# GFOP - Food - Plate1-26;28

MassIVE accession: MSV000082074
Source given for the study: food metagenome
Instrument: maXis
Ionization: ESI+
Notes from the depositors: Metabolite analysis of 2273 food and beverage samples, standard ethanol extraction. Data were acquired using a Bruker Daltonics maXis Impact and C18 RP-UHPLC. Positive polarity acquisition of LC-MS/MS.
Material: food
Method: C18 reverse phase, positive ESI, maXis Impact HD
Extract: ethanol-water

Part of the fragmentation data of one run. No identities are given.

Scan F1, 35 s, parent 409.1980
strong (>30%): 105.071 409.199
medium (5-30%): 106.074 227.106 299.162 319.166 320.170
weak (<5%): 103.056 120.081 166.088 191.084 214.096 290.162 389.190

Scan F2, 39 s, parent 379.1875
strong (>30%): 105.071 216.124 379.187
medium (5-30%): 103.054 106.076 132.105 150.091 184.091 198.115 289.156 293.151 319.168 341.173 359.181

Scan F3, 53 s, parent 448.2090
strong (>30%): 144.081
medium (5-30%): 145.084 305.131 448.209
weak (<5%): 143.073 188.074 261.053 279.062

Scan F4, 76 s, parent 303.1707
strong (>30%): 105.070 303.169
medium (5-30%): 103.057 106.073 121.067 163.090 213.136 219.068
weak (<5%): 130.998 135.094

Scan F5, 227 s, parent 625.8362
strong (>30%): 622.028 623.031
medium (5-30%): 127.087 155.082 540.005 541.010 624.033
weak (<5%): 169.133 393.972 475.998 477.987 478.995 558.012 559.019

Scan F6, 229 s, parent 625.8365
strong (>30%): 622.028 623.030
medium (5-30%): 477.989 540.006 541.006 624.031
weak (<5%): 155.082 393.968 475.998 558.015 559.019

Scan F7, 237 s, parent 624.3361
strong (>30%): 622.028
medium (5-30%): 540.006
weak (<5%): 475.994 477.988 558.017

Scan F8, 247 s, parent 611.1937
strong (>30%): 301.071
medium (5-30%): 129.105 302.075 303.084 463.122
weak (<5%): 86.097 110.073 141.100 145.099 146.059 163.039 285.181

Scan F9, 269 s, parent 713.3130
strong (>30%): 713.309
medium (5-30%): 136.076 183.147 277.119 278.114 391.157 661.794 662.304 662.786 685.304 691.293 704.296 704.798 705.285

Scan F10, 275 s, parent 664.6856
strong (>30%): 622.028
medium (5-30%): 183.148 211.143 612.321 623.034
weak (<5%): 84.047 110.072 127.089 129.100 155.080 540.014 612.979 631.678 664.692

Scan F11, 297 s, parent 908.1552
strong (>30%): 511.324 908.155
medium (5-30%): 233.129 261.125 287.143 356.164 374.178 414.269 455.232 512.328 681.425 746.418 746.922 889.526

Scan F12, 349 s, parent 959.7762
strong (>30%): 343.126 414.163
medium (5-30%): 120.081 214.121 215.067 232.094 244.096 415.165 527.244 951.021 955.523 955.786 956.027 956.282
